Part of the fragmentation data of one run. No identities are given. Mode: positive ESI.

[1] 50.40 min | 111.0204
	78.9951 (4)
	78.9994 (3)
	88.0048 (54)
	97.0099 (100)
	106.0151 (17)
	111.0204 (2)

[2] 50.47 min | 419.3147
	53.0031 (2)
	57.0708 (62)
	71.0863 (100)
	85.1018 (50)
	127.1481 (4)
	149.0231 (74)
	167.0340 (3)

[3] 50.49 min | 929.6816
	92.0125 (9)
	129.1375 (5)
	267.2072 (6)
	441.2975 (8)
	469.3276 (96)
	483.3441 (100)
	511.3749 (13)
	795.4346 (6)

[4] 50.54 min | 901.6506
	370.3920 (7)
	441.2960 (63)
	455.3118 (100)
	469.3271 (82)
	483.3428 (68)

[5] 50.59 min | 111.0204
	78.9948 (2)
	78.9994 (3)
	88.0047 (56)
	97.0099 (100)
	106.0150 (17)
	111.0205 (2)

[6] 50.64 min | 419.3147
	53.0031 (3)
	57.0708 (58)
	71.0863 (100)
	85.1018 (54)
	127.1480 (5)
	149.0231 (82)
	167.0334 (3)
	293.1728 (2)

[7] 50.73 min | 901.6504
	134.0905 (5)
	135.0871 (4)
	301.8026 (5)
	390.7070 (6)
	441.2965 (52)
	455.3118 (86)
	469.3279 (100)
	483.3439 (43)
	509.9117 (5)
	527.3474 (5)
	819.2225 (6)

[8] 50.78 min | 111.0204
	78.9951 (3)
	78.9994 (2)
	88.0047 (66)
	97.0099 (100)
	106.0151 (16)
	111.0208 (4)

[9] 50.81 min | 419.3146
	53.0031 (3)
	57.0708 (66)
	71.0863 (100)
	85.1017 (57)
	127.1482 (4)
	149.0231 (89)
	167.0336 (4)

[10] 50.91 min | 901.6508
	275.7851 (5)
	441.2963 (51)
	455.3122 (87)
	456.5185 (5)
	469.3282 (100)
	483.3447 (61)
	756.5232 (7)
	780.1266 (6)

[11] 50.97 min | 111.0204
	88.0048 (39)
	97.0099 (100)
	106.0151 (16)
	111.0209 (3)

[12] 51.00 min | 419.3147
	53.0032 (2)
	57.0708 (63)
	71.0863 (100)
	85.1018 (47)
	127.1479 (4)
	149.0232 (90)
	167.0336 (4)

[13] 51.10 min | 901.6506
	64.0844 (5)
	65.9654 (4)
	70.9183 (4)
	134.0953 (5)
	329.1715 (7)
	441.2997 (29)
	455.3128 (100)
	469.3284 (90)
	483.3423 (35)
	612.5456 (6)
	756.2359 (6)

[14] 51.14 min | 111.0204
	78.9949 (3)
	88.0048 (40)
	97.0099 (100)
	106.0151 (19)
	111.0205 (3)

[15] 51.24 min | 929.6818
	87.9189 (4)
	92.0117 (8)
	165.0675 (3)
	300.9991 (4)
	329.1714 (10)
	469.3285 (97)
	483.3436 (100)
	511.3748 (5)
	681.6766 (7)
	748.2130 (4)
	917.7141 (4)

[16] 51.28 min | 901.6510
	142.1819 (3)
	228.9252 (3)
	329.1713 (7)
	422.3004 (4)
	441.2942 (17)
	455.3127 (92)
	469.3285 (100)
	483.3445 (28)
	550.6360 (4)
	681.6487 (5)

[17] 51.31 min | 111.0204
	78.9951 (3)
	88.0048 (43)
	97.0099 (100)
	106.0151 (20)
	111.0209 (4)

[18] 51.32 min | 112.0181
	79.9975 (3)
	85.0400 (2)
	88.0047 (3)
	89.0026 (52)
	91.0902 (2)
	92.0117 (8)
	97.0100 (5)
	98.0077 (100)
	107.0129 (12)

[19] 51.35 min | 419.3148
	57.0708 (49)
	71.0863 (83)
	85.1018 (42)
	127.1481 (4)
	149.0232 (100)
	167.0337 (4)
	293.1742 (2)

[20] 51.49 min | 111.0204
	57.9356 (2)
	78.9951 (3)
	78.9994 (2)
	88.0048 (58)
	92.0113 (2)
	97.0099 (100)
	106.0151 (17)
	111.0210 (4)

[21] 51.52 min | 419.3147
	57.0708 (47)
	71.0863 (77)
	85.1018 (43)
	127.1483 (4)
	149.0232 (100)
	167.0338 (3)
	275.1633 (2)
	293.1745 (3)

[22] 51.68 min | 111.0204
	78.9950 (3)
	88.0047 (51)
	97.0099 (100)
	106.0150 (15)
	111.0208 (3)

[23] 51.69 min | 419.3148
	57.0708 (43)
	71.0863 (70)
	85.1018 (39)
	127.1483 (4)
	149.0232 (100)
	167.0339 (3)

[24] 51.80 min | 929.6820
	82.0667 (5)
	92.0135 (14)
	210.9546 (5)
	234.0746 (6)
	354.7289 (6)
	469.3284 (84)
	483.3436 (100)
	681.6447 (8)

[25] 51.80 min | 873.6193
	92.0134 (9)
	176.9965 (7)
	325.7771 (7)
	351.8949 (7)
	427.2815 (21)
	441.2974 (74)
	455.3131 (100)
	469.3274 (24)
	512.1255 (7)
	650.3058 (6)
	695.7818 (7)

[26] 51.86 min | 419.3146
	57.0708 (43)
	71.0863 (69)
	85.1018 (41)
	127.1480 (3)
	149.0231 (100)
	167.0339 (4)

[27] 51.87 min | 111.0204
	78.9993 (2)
	88.0048 (53)
	97.0099 (100)
	106.0151 (19)
	111.0204 (3)

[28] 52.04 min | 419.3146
	57.0708 (43)
	71.0863 (71)
	85.1018 (39)
	127.1477 (3)
	149.0232 (100)
	167.0338 (2)
	293.1771 (2)

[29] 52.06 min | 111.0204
	78.9949 (4)
	78.9993 (2)
	88.0048 (59)
	92.0118 (2)
	97.0099 (100)
	106.0151 (14)
	111.0207 (2)

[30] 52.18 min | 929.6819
	87.0193 (6)
	92.0124 (21)
	101.8586 (6)
	112.0062 (6)
	191.9622 (6)
	455.3134 (8)
	469.3284 (97)
	483.3437 (100)
	497.3542 (7)
	611.5628 (7)

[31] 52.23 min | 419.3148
	57.0708 (36)
	71.0863 (66)
	85.1018 (33)
	121.0281 (3)
	127.1483 (4)
	149.0232 (100)
	167.0338 (4)
	298.7344 (2)
	364.8158 (2)

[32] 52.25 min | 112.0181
	71.0887 (4)
	79.9973 (6)
	89.0025 (66)
	97.0099 (10)
	98.0076 (100)
	107.0131 (24)

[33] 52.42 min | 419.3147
	57.0707 (38)
	71.0863 (77)
	85.1018 (42)
	127.1483 (4)
	149.0231 (100)
	307.0162 (2)

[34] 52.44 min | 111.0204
	78.9948 (3)
	78.9994 (2)
	88.0048 (51)
	92.0123 (3)
	97.0099 (100)
	106.0150 (19)
	111.0207 (3)

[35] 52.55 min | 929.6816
	66.0806 (7)
	92.0098 (12)
	92.0148 (8)
	321.8168 (6)
	396.9796 (5)
	469.3278 (100)
	483.3441 (97)
	497.3568 (9)
	716.0452 (9)

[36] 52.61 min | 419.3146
	57.0707 (32)
	71.0863 (57)
	85.1018 (38)
	92.0126 (3)
	99.9868 (2)
	127.1484 (4)
	141.1650 (2)
	148.0922 (3)
	149.0231 (100)
	163.8636 (2)
	328.0754 (3)
	419.3102 (2)

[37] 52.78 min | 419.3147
	57.0708 (38)
	69.0708 (3)
	71.0863 (62)
	85.1018 (38)
	149.0232 (100)

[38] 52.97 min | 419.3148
	57.0708 (41)
	71.0863 (58)
	85.1018 (38)
	127.1484 (4)
	130.8770 (2)
	149.0232 (100)

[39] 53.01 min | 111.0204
	88.0048 (63)
	97.0100 (100)
	106.0151 (18)
	111.0207 (3)

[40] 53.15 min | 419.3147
	55.9318 (3)
	57.0708 (38)
	71.0863 (62)
	85.1019 (34)
	92.0129 (5)
	121.0091 (3)
	149.0232 (100)
	165.9332 (3)
	244.9886 (3)

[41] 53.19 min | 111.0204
	78.9952 (2)
	78.9995 (2)
	88.0047 (47)
	97.0099 (100)
	106.0151 (18)
	111.0209 (2)

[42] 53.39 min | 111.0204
	78.9952 (2)
	78.9995 (2)
	88.0047 (51)
	97.0099 (100)
	106.0151 (14)
	111.0209 (3)

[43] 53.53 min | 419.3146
	57.0708 (52)
	60.0004 (4)
	71.0863 (72)
	85.1018 (39)
	92.0115 (5)
	105.0813 (3)
	149.0232 (100)
	150.1113 (4)
	206.8687 (4)
	248.7594 (4)

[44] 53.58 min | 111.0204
	78.9951 (3)
	88.0048 (51)
	97.0099 (100)
	106.0151 (19)
	111.0211 (4)

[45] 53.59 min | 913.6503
	92.0124 (13)
	216.2548 (5)
	297.1539 (6)
	329.1724 (19)
	467.3115 (82)
	469.3276 (100)
	553.1821 (6)
	681.7042 (7)
	781.5181 (6)

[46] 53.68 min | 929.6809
	92.0110 (12)
	190.9384 (6)
	329.8477 (5)
	469.3280 (100)
	483.3435 (92)

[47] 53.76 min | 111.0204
	78.9954 (3)
	78.9999 (2)
	88.0048 (55)
	90.9048 (3)
	97.0099 (100)
	106.0152 (16)
	111.0208 (4)

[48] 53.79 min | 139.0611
	56.0278 (4)
	57.9356 (20)
	69.0455 (65)
	92.0084 (6)
	92.0137 (14)
	111.0667 (8)
	115.9642 (23)
	116.9720 (94)
	139.0611 (100)

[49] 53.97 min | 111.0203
	56.9084 (2)
	88.0049 (54)
	97.0100 (100)
	106.0151 (14)
	111.0208 (4)

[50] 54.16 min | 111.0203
	88.0048 (50)
	92.0098 (4)
	92.0148 (3)
	97.0099 (100)
	106.0151 (16)

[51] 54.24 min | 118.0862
	59.0738 (10)
	110.1505 (5)
	118.0862 (100)

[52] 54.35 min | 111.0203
	73.0371 (3)
	78.9995 (4)
	88.0048 (58)
	92.0147 (4)
	97.0099 (100)
	106.0152 (19)
	111.0202 (4)

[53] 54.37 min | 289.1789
	53.0031 (5)
	57.0708 (98)
	71.0863 (100)
	85.1018 (71)
	92.0105 (8)
	109.8669 (4)
	131.0891 (4)
	149.0231 (22)
	251.2308 (5)
	276.1861 (5)

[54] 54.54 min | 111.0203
	85.0648 (2)
	88.0047 (56)
	97.0099 (100)
	106.0151 (19)
	111.0200 (3)

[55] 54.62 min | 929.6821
	92.0137 (20)
	100.9238 (8)
	126.1019 (9)
	204.1956 (7)
	217.1189 (6)
	265.3114 (7)
	296.1747 (6)
	329.1750 (7)
	347.1786 (7)
	388.6646 (8)
	447.4878 (6)
	469.3281 (88)
	483.3434 (100)

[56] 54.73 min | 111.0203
	88.0047 (52)
	92.0104 (2)
	97.0100 (100)
	106.0153 (18)

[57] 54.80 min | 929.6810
	92.0097 (13)
	140.1180 (6)
	144.9691 (6)
	329.1694 (6)
	396.8005 (7)
	469.3281 (73)
	483.3441 (100)
	821.9636 (7)

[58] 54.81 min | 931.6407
	70.0147 (5)
	271.9847 (7)
	469.3282 (11)
	470.3292 (9)
	471.3336 (10)
	475.0507 (6)
	483.3402 (10)
	484.3473 (20)
	485.3009 (100)
	620.4678 (7)

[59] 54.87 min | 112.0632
	55.0188 (5)
	70.0295 (3)
	70.0533 (100)
	71.0373 (43)
	83.0610 (3)
	84.0687 (2)
	86.0243 (2)
	112.0634 (50)

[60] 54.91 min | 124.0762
	81.0453 (3)
	82.0532 (58)
	83.0503 (14)
	83.0564 (100)

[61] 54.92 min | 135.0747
	56.0377 (2)
	68.0376 (2)
	83.0245 (3)
	84.0324 (12)
	93.0452 (100)
	94.0529 (97)
	95.0607 (3)

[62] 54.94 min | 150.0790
	67.0298 (100)
	68.0273 (15)
	68.0332 (66)

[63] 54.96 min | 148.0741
	66.0220 (18)
	66.0347 (39)
	67.0299 (35)
	80.0502 (5)
	86.0315 (3)
	95.9373 (2)
	106.0482 (6)
	107.0607 (100)
	125.0707 (19)
	130.0290 (9)

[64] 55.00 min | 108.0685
	66.0347 (2)
	67.0299 (100)
	67.0424 (18)
	68.0503 (6)
	80.0501 (3)
	81.0579 (7)
	93.0452 (6)
	108.0685 (80)

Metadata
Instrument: Q Exactive
Run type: pooled QC
Method: iterative inclusion list acquisition
Title: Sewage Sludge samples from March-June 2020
